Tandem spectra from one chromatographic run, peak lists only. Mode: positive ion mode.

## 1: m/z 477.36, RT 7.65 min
47.83 24
49.26 21
66.11 23
87.94 17
100.82 17
113.25 17
115.10 18
122.03 19
129.62 17
133.09 17
135.03 19
177.11 20
183.85 18
206.13 14
207.07 44
208.04 25
208.06 20
209.07 16
213.05 18
223.06 100
224.06 47
225.07 48
228.04 15
247.20 21
249.17 15
261.16 17
269.10 16
269.14 16
317.16 18
379.16 16
387.14 16
457.33 15
475.23 17
475.41 17
475.51 17
477.32 25

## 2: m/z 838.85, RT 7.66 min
90.98 25
93.59 25
134.69 26
149.81 31
158.96 49
171.09 28
189.17 26
212.14 22
219.10 21
226.95 100
226.99 30
230.24 25
239.13 27
294.94 24
299.03 29
362.92 30
362.95 27
363.21 25
391.47 25
414.84 30
430.88 22
430.92 22
438.25 22
493.42 27
497.34 22
555.86 28
565.81 22
585.36 25
613.24 27
694.73 22
804.94 25
824.17 22
835.27 23
835.37 22
838.63 24
838.90 31

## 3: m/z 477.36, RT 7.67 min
51.53 28
77.40 28
91.95 25
109.94 28
135.00 23
153.01 23
174.35 36
205.08 29
205.29 23
207.07 89
208.07 30
223.06 100
224.06 49
225.06 32
226.05 36
229.02 40
248.09 25
249.16 30
305.21 28
315.08 23
331.15 26
343.13 25
352.18 26
363.25 30
391.30 26
415.36 26
416.29 27
419.29 24
430.33 30
441.32 30
459.37 25
475.29 44
475.31 27
475.37 33
477.25 50
477.31 28

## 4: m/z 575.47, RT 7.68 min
107.47 47
119.08 34
135.00 34
153.04 29
168.09 39
173.14 37
199.99 35
213.31 46
215.42 34
219.22 31
236.81 34
246.89 37
262.86 30
299.05 31
312.88 32
325.87 48
327.09 31
352.29 32
366.28 32
369.21 33
371.16 33
372.17 34
379.25 45
381.54 37
391.20 34
422.82 31
429.19 30
447.30 30
490.33 36
509.15 44
513.38 31
518.44 35
545.28 41
554.01 33
572.49 31
575.47 100

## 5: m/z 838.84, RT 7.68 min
52.01 25
130.16 22
149.09 23
151.03 29
154.54 21
158.96 22
166.06 20
170.20 18
172.16 20
173.15 26
205.18 20
226.95 100
227.96 20
261.12 19
275.11 20
294.94 28
301.20 20
362.92 50
403.85 24
430.91 18
462.83 20
463.97 21
478.83 19
498.91 20
504.87 19
573.45 23
625.43 21
662.66 20
717.35 20
758.92 19
807.56 21
821.28 22
836.45 26
836.49 19
837.18 36
838.49 21

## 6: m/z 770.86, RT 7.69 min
125.07 24
133.05 36
158.96 77
160.18 23
173.16 55
179.00 24
181.58 31
183.10 34
215.09 23
224.02 28
226.95 100
227.94 24
235.07 24
247.09 28
294.92 23
294.95 24
314.27 25
345.00 27
363.10 38
369.34 25
387.01 28
405.21 24
409.89 28
422.84 30
431.91 26
477.37 30
534.98 26
535.79 24
561.47 31
576.78 26
599.31 26
767.83 32
768.53 37
770.48 28
770.77 26
770.85 30

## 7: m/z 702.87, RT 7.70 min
67.70 26
129.11 17
150.03 17
158.97 20
161.23 17
167.14 17
191.68 17
224.10 19
226.95 100
227.11 18
237.93 19
271.01 20
279.12 19
279.16 19
301.20 17
313.14 17
341.01 19
349.19 19
362.93 21
366.90 19
367.38 21
402.32 20
440.28 17
467.36 21
533.33 21
548.33 18
561.61 17
562.34 17
606.38 22
631.49 23
665.91 19
666.89 17
700.23 20
700.29 23
700.61 17
700.96 18

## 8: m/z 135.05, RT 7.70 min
68.38 11
106.06 100
120.08 43
121.09 51
122.09 50

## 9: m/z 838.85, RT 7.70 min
113.05 25
135.00 24
140.40 25
158.97 88
176.98 16
193.77 17
226.44 17
226.72 22
226.95 100
227.95 21
294.94 19
295.95 18
332.93 17
362.92 25
386.95 17
399.22 24
403.26 23
483.37 25
515.46 23
523.96 21
559.32 17
559.42 17
565.36 22
607.78 17
615.47 20
638.77 21
701.33 19
774.26 18
801.29 22
808.02 18
835.04 21
836.44 34
837.18 20
837.32 19
838.46 23
838.58 23

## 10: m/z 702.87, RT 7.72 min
56.65 28
117.06 39
131.15 28
158.96 100
159.97 31
161.02 30
184.06 28
193.08 36
210.15 29
221.12 31
226.04 28
226.08 30
226.95 53
267.99 32
296.91 27
321.11 36
323.20 30
324.18 30
352.44 33
372.12 29
375.24 33
417.75 37
431.24 34
475.31 27
493.20 36
527.45 34
530.65 34
567.39 30
574.40 45
590.18 28
613.43 33
664.94 28
683.45 31
699.48 30
699.97 32
700.98 30

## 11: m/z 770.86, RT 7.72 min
45.57 18
125.06 19
133.05 18
158.96 57
163.02 17
207.05 19
221.08 20
225.05 21
226.95 100
228.96 18
244.23 20
280.91 20
287.15 25
313.14 17
319.25 22
322.72 22
357.14 20
362.93 20
371.16 17
379.11 18
429.24 20
439.35 18
441.37 19
469.34 20
476.92 23
489.35 25
495.27 20
531.36 22
535.32 21
571.26 21
593.09 23
648.91 20
727.49 20
747.15 27
770.52 19
770.57 18

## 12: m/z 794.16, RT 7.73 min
109.10 89
135.00 73
139.06 76
179.13 68
180.14 63
191.10 100
207.69 92
208.08 60
220.15 73
221.11 79
224.64 86
226.08 86
226.95 59
251.07 63
297.17 65
314.21 73
319.19 57
351.18 59
366.24 70
371.23 62
383.35 57
385.19 60
401.28 84
403.33 60
411.12 57
413.06 60
419.98 57
428.94 68
513.45 57
573.34 62
589.76 79
620.92 73
733.48 71
756.00 59
762.51 65
792.53 67

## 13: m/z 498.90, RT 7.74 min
90.98 32
92.57 36
95.09 20
111.04 32
114.29 31
123.12 44
124.12 27
129.57 32
131.00 21
136.07 30
137.14 29
147.38 24
158.96 100
171.16 23
181.08 46
209.07 28
226.94 25
227.10 36
237.12 30
289.09 25
289.20 21
300.86 20
315.88 29
320.82 26
359.26 24
362.86 28
366.91 22
389.31 32
438.10 25
441.30 26
471.33 35
478.34 21
483.38 22
496.84 28
497.35 22
499.21 33

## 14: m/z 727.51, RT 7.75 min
158.97 12
172.15 15
181.08 14
188.76 16
204.66 15
207.03 12
226.96 14
231.18 12
234.12 13
301.22 11
321.22 17
325.27 13
365.28 15
371.17 14
372.18 13
405.95 13
433.32 17
457.24 12
468.29 12
573.29 14
581.99 14
614.57 14
641.43 14
686.44 14
687.43 13
691.30 14
695.43 13
695.55 12
703.88 20
712.55 17
723.24 17
724.72 13
725.57 23
725.73 13
727.51 100
727.60 28

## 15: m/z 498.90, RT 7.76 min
90.98 24
137.09 22
147.12 30
149.13 31
158.02 27
158.96 100
161.48 25
162.94 26
164.93 15
179.08 35
182.89 20
213.01 29
226.95 31
230.92 29
303.22 20
304.86 22
330.23 20
335.21 33
345.27 39
359.26 17
365.15 28
368.88 24
371.62 27
383.24 21
383.90 17
409.29 20
429.25 22
429.29 31
433.36 26
443.32 22
443.36 20
485.35 26
496.34 24
496.38 25
496.47 20
497.21 19

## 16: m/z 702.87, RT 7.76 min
90.98 29
158.73 26
158.96 69
163.08 25
166.09 34
177.05 28
184.09 28
187.70 34
193.08 31
206.66 35
217.06 30
224.90 26
226.95 100
227.13 31
227.96 46
230.93 38
244.15 28
285.01 25
288.92 31
299.05 28
311.30 28
319.18 28
323.13 29
345.01 34
356.33 24
371.18 29
435.11 27
438.29 29
475.38 26
501.36 26
505.25 26
519.33 26
645.77 26
673.74 28
675.92 26
700.96 55

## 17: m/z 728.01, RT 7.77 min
94.67 37
105.07 33
121.03 38
131.07 24
149.04 28
181.08 25
195.10 33
209.11 34
223.07 26
224.06 31
226.96 25
257.08 27
277.16 27
316.91 34
361.16 25
371.16 32
389.18 30
402.32 27
413.31 23
475.22 32
489.31 28
501.36 26
530.80 40
540.33 32
542.81 26
572.33 25
576.39 24
599.52 31
655.42 24
669.48 25
686.59 32
691.45 31
691.96 32
713.09 24
725.54 39
728.00 100

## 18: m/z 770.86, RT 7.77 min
85.55 37
92.67 28
149.04 24
158.96 53
204.98 34
225.03 25
226.95 100
245.73 23
252.87 23
263.13 22
278.93 35
294.93 23
327.02 23
359.03 28
362.92 24
367.14 29
371.86 30
379.36 33
385.17 24
434.28 26
440.34 27
448.77 31
487.36 22
501.32 23
513.34 23
531.37 29
549.14 38
570.05 24
571.35 23
577.14 23
628.38 24
637.41 22
641.39 22
668.57 24
673.19 23
676.74 28

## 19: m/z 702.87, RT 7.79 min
55.48 15
139.14 17
146.62 18
158.97 46
161.13 13
163.14 17
179.10 16
188.97 16
226.04 15
226.95 81
227.96 15
253.15 13
294.94 17
329.00 13
332.89 17
359.15 17
405.26 16
450.28 15
513.10 17
520.80 16
544.80 16
601.45 15
642.38 19
644.55 14
645.38 15
659.29 100
659.49 14
660.30 49
660.37 26
661.31 23
697.34 19
699.50 19
700.55 17
700.97 13
702.80 14
702.84 20

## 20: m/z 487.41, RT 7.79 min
83.29 28
107.08 27
107.62 21
109.27 22
111.12 21
116.89 25
123.11 21
175.42 26
210.88 20
240.89 22
244.37 21
244.51 27
261.15 33
277.18 27
283.14 26
285.24 21
315.15 24
318.15 22
354.22 24
361.98 20
373.23 25
375.63 20
384.16 23
396.75 23
415.79 27
425.33 24
428.37 22
429.28 22
430.31 22
437.10 20
459.30 22
471.34 22
485.28 23
485.37 22
487.36 62
487.42 100

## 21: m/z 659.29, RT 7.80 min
163.07 5
166.32 5
171.04 6
171.97 6
203.41 6
206.20 8
251.74 6
263.13 5
267.10 5
283.08 7
362.46 6
367.49 5
383.12 5
389.27 5
391.17 9
402.27 5
428.15 6
434.21 6
458.63 5
466.10 5
470.79 6
473.38 5
479.06 5
529.41 7
529.93 6
549.36 5
582.23 5
606.43 6
617.40 5
656.53 7
657.49 8
659.11 7
659.29 100
659.40 10
659.52 8
659.69 6

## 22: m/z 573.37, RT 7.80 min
175.04 40
175.14 47
178.99 62
205.09 39
222.18 38
231.16 57
233.15 38
244.91 43
247.92 51
280.89 38
282.27 45
288.94 37
293.15 39
295.95 41
329.32 43
337.15 51
371.16 100
399.26 49
402.85 43
404.82 41
405.30 39
429.26 45
431.36 43
447.79 57
469.43 53
474.21 45
487.27 40
487.41 45
494.32 46
510.44 52
515.44 44
542.04 58
557.49 46
571.48 39
573.41 39
573.48 38

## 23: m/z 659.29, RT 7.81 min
56.62 2
102.07 2
104.84 2
149.12 2
171.12 2
272.13 2
277.14 2
315.02 4
385.18 2
391.16 3
392.17 2
409.76 2
415.84 2
431.23 2
468.76 2
476.41 2
491.34 2
505.31 2
510.98 2
533.45 2
539.33 2
540.91 2
583.24 3
625.47 2
633.77 3
635.08 2
644.65 2
646.88 3
653.33 2
655.98 2
656.08 2
656.37 3
656.91 2
659.20 2
659.29 100
659.50 4

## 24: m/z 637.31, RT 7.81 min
45.47 6
92.21 6
115.06 6
141.07 8
142.08 6
147.12 27
158.97 10
159.10 7
161.13 9
163.01 8
165.34 6
175.02 9
189.16 9
226.95 9
227.04 11
239.05 14
260.99 9
283.27 6
296.11 8
337.02 100
338.02 13
351.18 6
370.32 6
393.08 56
394.09 16
449.15 9
469.11 13
525.18 43
526.18 11
581.25 93
582.24 42
583.24 14
635.40 6
635.43 7
637.50 8
637.64 6

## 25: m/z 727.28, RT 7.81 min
145.89 6
158.96 6
226.96 6
238.88 7
261.17 8
261.23 6
331.94 8
345.01 11
351.67 8
359.05 7
361.19 7
390.27 6
405.27 8
464.92 7
469.36 7
486.66 9
554.33 6
554.37 11
566.88 6
578.16 7
599.61 7
635.00 7
653.17 6
659.29 100
660.29 40
660.38 10
661.29 17
685.40 9
715.04 8
725.37 13
725.54 10
727.00 6
727.18 15
727.40 11
727.51 60
727.58 7

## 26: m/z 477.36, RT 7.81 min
57.08 26
72.33 36
90.49 35
95.09 36
123.12 33
135.00 36
138.58 34
149.02 39
176.12 26
203.09 29
207.07 76
208.07 100
209.02 26
209.07 26
210.07 27
223.06 74
224.06 36
225.06 65
226.06 43
241.07 33
259.12 26
261.14 36
328.86 31
343.12 32
343.25 29
344.13 28
344.84 33
361.24 34
361.28 34
365.14 37
389.34 36
413.34 29
420.98 27
429.27 29
440.55 26
443.34 28

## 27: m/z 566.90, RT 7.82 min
60.59 55
111.18 42
121.10 34
123.04 46
133.11 42
147.07 35
158.96 100
159.10 49
187.15 36
191.18 39
206.99 37
212.56 43
221.84 39
223.07 47
225.04 48
225.21 46
226.95 92
226.96 65
249.10 38
282.27 57
312.21 34
319.23 49
322.87 37
326.28 38
351.23 47
355.85 41
429.40 34
471.34 37
476.26 34
490.96 43
497.39 38
525.40 42
526.43 43
563.37 41
564.42 49
565.13 45

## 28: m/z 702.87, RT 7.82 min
135.12 1
151.11 1
158.97 3
223.09 1
226.95 8
236.14 1
259.12 2
326.98 1
346.16 1
362.92 2
391.17 4
392.16 2
490.33 2
541.60 2
553.08 1
565.05 1
589.41 2
625.70 1
630.69 1
642.39 1
654.43 2
657.25 1
658.24 1
659.29 100
660.20 1
660.29 54
660.45 2
660.53 3
661.29 16
662.30 3
673.60 1
677.30 3
678.30 2
684.12 1
699.96 2
700.44 2

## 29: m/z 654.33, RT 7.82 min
58.60 13
105.07 10
133.05 10
141.07 11
147.12 19
149.05 13
161.14 10
189.16 12
221.03 11
228.21 10
239.05 15
262.49 10
263.24 12
330.96 10
337.02 94
337.08 14
338.03 25
348.29 10
355.02 15
365.22 10
391.16 15
393.09 30
394.08 16
412.87 12
469.12 28
525.18 27
526.18 17
581.25 100
582.25 34
583.25 20
637.31 33
638.31 13
639.32 11
650.43 11
651.43 16
652.78 12

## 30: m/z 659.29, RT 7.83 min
64.84 3
80.63 2
135.00 3
135.12 3
137.14 3
175.03 3
184.89 3
206.12 3
214.01 3
235.05 3
235.09 2
299.13 2
309.11 3
334.27 3
337.09 3
360.21 3
391.16 9
431.31 3
440.85 3
462.61 3
463.33 3
477.32 3
501.36 3
527.17 2
566.34 3
573.41 3
574.88 3
590.60 3
604.10 4
605.73 3
635.08 3
657.20 3
657.37 4
659.10 3
659.29 100
659.39 5

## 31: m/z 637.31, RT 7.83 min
57.41 8
108.69 9
147.11 26
151.02 15
163.02 14
167.06 10
169.07 11
219.21 9
226.95 14
227.05 27
239.05 28
255.23 10
260.98 13
287.27 13
311.29 9
337.02 58
338.03 17
393.08 49
393.12 12
394.08 12
394.11 12
469.12 24
469.15 9
525.19 60
526.19 12
527.19 10
581.24 100
582.25 37
582.32 9
599.37 8
633.90 9
634.35 10
635.38 10
637.30 10
637.40 12
637.50 16

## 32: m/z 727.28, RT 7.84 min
55.86 9
178.17 10
202.93 10
221.09 10
277.18 12
293.18 8
307.19 8
334.28 9
335.49 9
349.20 9
361.26 8
382.25 10
383.37 9
391.22 9
394.24 9
406.21 9
445.33 8
486.38 8
487.21 9
491.30 10
517.40 11
539.92 9
563.85 9
642.46 10
658.23 10
658.40 9
659.29 71
660.28 28
661.05 9
661.30 14
685.44 13
723.46 10
725.34 13
725.55 21
727.41 10
727.51 100

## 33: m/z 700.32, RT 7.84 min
158.96 14
185.08 3
202.96 4
226.95 15
263.24 3
302.22 3
311.30 4
312.29 4
314.31 4
321.14 3
353.26 3
355.02 4
362.92 4
412.43 3
473.55 4
505.33 3
510.60 3
563.36 4
592.19 3
597.60 4
603.49 4
613.32 4
626.38 4
635.00 4
658.91 4
659.29 100
660.01 3
660.29 43
660.43 3
660.89 5
661.29 16
677.32 4
678.30 5
679.97 4
697.62 4
700.47 4

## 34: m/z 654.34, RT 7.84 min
141.07 52
148.15 56
160.54 79
163.01 67
199.10 55
200.91 53
202.46 56
256.26 53
271.01 61
278.99 52
288.93 62
309.17 54
309.26 53
329.24 61
337.02 73
393.08 52
447.31 54
469.13 71
476.29 53
488.33 52
489.35 52
525.19 65
557.37 53
580.79 52
581.25 100
582.25 56
583.74 62
601.38 55
628.79 56
635.04 57
637.31 88
650.91 73
652.46 71
652.77 56
654.36 56
654.40 98

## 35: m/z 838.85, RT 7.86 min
77.22 23
135.01 33
147.48 27
158.96 57
158.98 25
159.97 22
172.15 34
213.17 22
217.08 45
226.95 77
227.95 42
294.93 27
344.11 23
362.93 77
368.09 24
371.16 29
403.27 24
413.31 25
429.28 22
430.91 100
430.95 29
444.33 22
477.01 24
545.31 32
607.43 23
619.09 26
636.88 22
639.29 26
794.51 23
836.60 22
837.18 27
838.54 26
838.61 28
838.86 22
839.09 28
839.10 25

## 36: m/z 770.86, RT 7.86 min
111.04 19
127.35 18
133.09 23
149.09 22
158.97 65
170.11 18
185.08 15
195.06 18
217.97 21
226.95 100
234.93 19
245.15 15
249.12 15
250.90 15
281.17 19
287.19 16
295.16 19
306.17 22
335.27 18
362.93 18
371.17 16
383.37 19
439.14 21
439.39 18
440.16 15
475.37 18
478.95 15
497.37 15
638.31 16
664.29 15
701.32 16
706.35 23
708.90 20
716.63 15
741.53 16
770.59 17

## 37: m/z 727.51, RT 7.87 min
61.16 18
95.08 17
123.12 20
130.99 17
150.57 17
157.10 28
180.95 18
181.05 17
197.07 21
223.05 24
224.06 17
226.96 46
284.20 18
391.18 18
404.99 18
429.26 19
434.89 18
437.27 17
437.32 19
453.23 20
555.84 20
560.50 17
583.16 21
657.56 19
659.31 17
685.42 34
685.47 20
694.90 22
724.74 17
725.35 36
725.39 30
725.54 30
727.38 20
727.51 100
727.61 18
727.91 17

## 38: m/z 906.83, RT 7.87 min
68.44 38
121.19 33
133.10 36
135.01 35
149.02 35
152.00 35
157.10 40
158.97 32
162.93 33
212.25 32
216.92 33
226.95 100
294.95 47
297.99 39
299.08 37
319.18 45
327.01 32
355.17 36
362.93 55
369.21 35
375.24 32
382.35 35
419.89 32
430.91 38
445.60 42
481.36 36
491.38 41
524.85 33
557.28 34
564.41 33
709.15 32
838.56 35
902.66 50
903.14 52
904.11 52
904.68 32

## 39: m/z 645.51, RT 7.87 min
53.77 32
97.10 33
157.09 30
158.97 29
169.05 35
196.96 36
213.08 28
245.11 27
277.17 29
279.12 26
284.88 27
323.25 25
333.26 27
349.20 34
355.33 35
372.17 26
372.20 32
375.24 33
435.30 34
436.32 31
437.34 46
463.29 30
518.84 28
519.25 34
545.40 27
581.47 29
588.50 30
599.31 28
611.42 28
624.09 28
643.31 58
643.44 29
643.82 31
643.88 31
645.49 52
645.52 100

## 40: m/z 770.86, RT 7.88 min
80.64 25
108.09 35
124.07 27
136.85 28
152.59 25
158.96 47
198.11 24
208.21 31
215.15 28
215.43 33
226.95 100
235.16 23
264.16 28
264.22 25
294.94 31
297.00 36
318.24 26
396.90 25
418.99 31
419.99 25
423.28 31
461.51 27
473.29 25
516.08 28
519.00 26
521.03 25
552.80 24
556.82 29
559.42 27
565.12 23
654.31 24
667.46 28
686.60 25
748.51 29
751.17 25
768.97 25

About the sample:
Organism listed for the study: Actinomyces
MS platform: maXis
Project: ICBG Stuffs Upload
Keywords: proteomics
